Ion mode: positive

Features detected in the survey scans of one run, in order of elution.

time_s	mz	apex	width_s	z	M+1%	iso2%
424	625.312	1.2e4	4	-	-	-
424	512.414	8.4e3	4	1	28	-
424	614.336	7.5e3	4	1	35	-
424	535.356	6.8e3	4	1	51	-
424	630.307	4.3e3	4	-	-	-
425	468.391	8.3e3	3	-	-	-
425	473.345	5.4e3	4	-	-	-
426	429.319	7.9e3	4	1	20	-
427	385.292	7.0e3	5	1	29	-
427	234.040	5.4e3	25	-	-	-
427	229.142	4.7e3	4	-	-	-
427	297.239	4.6e3	4	1	21	-
427	273.646	1.1e4	4	-	-	-
427	503.244	6.1e3	4	-	-	-
427	531.320	5.1e3	5	-	-	-
428	530.320	2.1e4	3	1	24	-
428	367.319	8.2e3	4	1	26	-
428	143.995	7.0e3	3	-	-	-
428	184.001	4.9e3	6	-	-	-
428	339.288	4.2e3	9	-	-	-
428	634.338	5.6e3	3	1	36	-
428	134.117	5.3e3	63	-	-	-
429	294.671	2.6e4	3	2	30	-
429	550.628	6.4e3	3	-	-	-
429	472.360	4.6e3	20	-	-	-
429	472.354	4.3e3	7	-	-	-
430	488.357	2.0e4	7	-	-	-
430	450.308	6.3e3	3	1	21	-
430	706.522	4.8e3	4	1	47	-
431	125.084	8.4e3	14	-	-	-
431	603.534	5.3e3	14	-	-	-
432	341.178	1.0e4	3	1	20	-
432	782.565	2.6e4	6	1	36	-
432	388.393	1.8e4	3	1	28	-
432	808.580	1.3e4	6	1	42	-
432	810.594	9.1e3	6	1	38	-
432	780.550	7.0e3	7	1	41	-
432	389.395	5.3e3	3	-	-	-
432	285.221	4.9e3	4	-	-	-
432	271.616	4.8e3	5	-	-	-
432	754.595	4.2e3	3	-	-	-
433	546.347	2.0e4	4	1	24	-
433	261.643	9.1e3	6	-	-	-
433	253.649	1.8e4	5	-	-	-
433	484.250	1.6e4	5	-	-	-
433	463.256	8.4e3	5	-	-	-
433	478.319	7.6e3	4	2	35	-
433	282.140	7.5e3	4	-	-	-
433	784.582	5.1e3	3	-	-	-
433	448.318	2.6e4	4	-	-	-
433	488.538	2.4e4	3	-	-	-
433	392.292	1.6e4	4	1	23	-
433	469.116	1.1e4	2	-	-	-
433	502.261	1.0e4	5	-	-	-
433	265.166	8.7e3	3	-	-	-
433	470.553	8.0e3	1	-	-	-
433	567.270	7.9e3	5	-	-	-
433	506.295	7.8e3	5	-	-	-
433	953.620	7.8e3	3	1	57	38
433	471.832	7.6e3	3	-	-	-
433	470.677	7.4e3	2	-	-	-
433	244.651	7.0e3	4	-	-	-
433	987.567	6.4e3	3	1	52	63
433	300.289	5.8e3	4	1	21	-
433	969.595	2.4e4	3	1	48	25
433	467.938	2.1e4	4	-	-	-
433	931.647	1.7e4	3	1	41	21
433	477.316	1.4e4	3	2	51	-
433	450.331	1.4e4	3	1	22	-
433	534.302	1.0e4	5	1	36	-
433	423.288	7.0e3	4	1	24	-
433	975.608	6.1e3	3	1	50	24
433	504.779	5.2e3	3	1	41	-
433	926.551	5.0e3	3	1	41	24
433	716.589	4.4e3	3	1	59	-
433	604.201	4.1e3	6	-	-	-
434	456.622	1.3e4	2	-	-	-
434	788.620	6.2e3	15	-	-	-
434	274.171	5.4e3	4	-	-	-
434	273.663	6.7e3	4	-	-	-
434	507.329	5.5e3	3	-	-	-
434	784.576	4.8e3	8	-	-	-
434	282.635	1.5e4	7	-	-	-
435	473.299	7.3e3	3	1	26	-
435	565.262	4.7e3	8	-	-	-
435	274.673	1.3e4	4	2	33	-
435	374.302	5.1e3	4	-	-	-
436	341.304	2.2e4	11	1	23	-
436	104.106	1.4e4	8	1	6	-
436	485.113	1.4e4	3	1	36	29
436	564.261	1.4e4	10	-	-	-
437	790.559	4.1e3	13	-	-	-
437	279.233	1.9e4	2	-	-	-
437	427.308	4.8e3	3	-	-	-
437	317.176	4.9e3	4	-	-	-
438	340.392	2.0e4	3	-	-	-
438	509.302	5.1e3	8	-	-	-
439	265.650	1.6e4	4	2	28	-
439	508.434	7.4e3	2	1	29	-
439	471.282	4.3e3	2	-	-	-
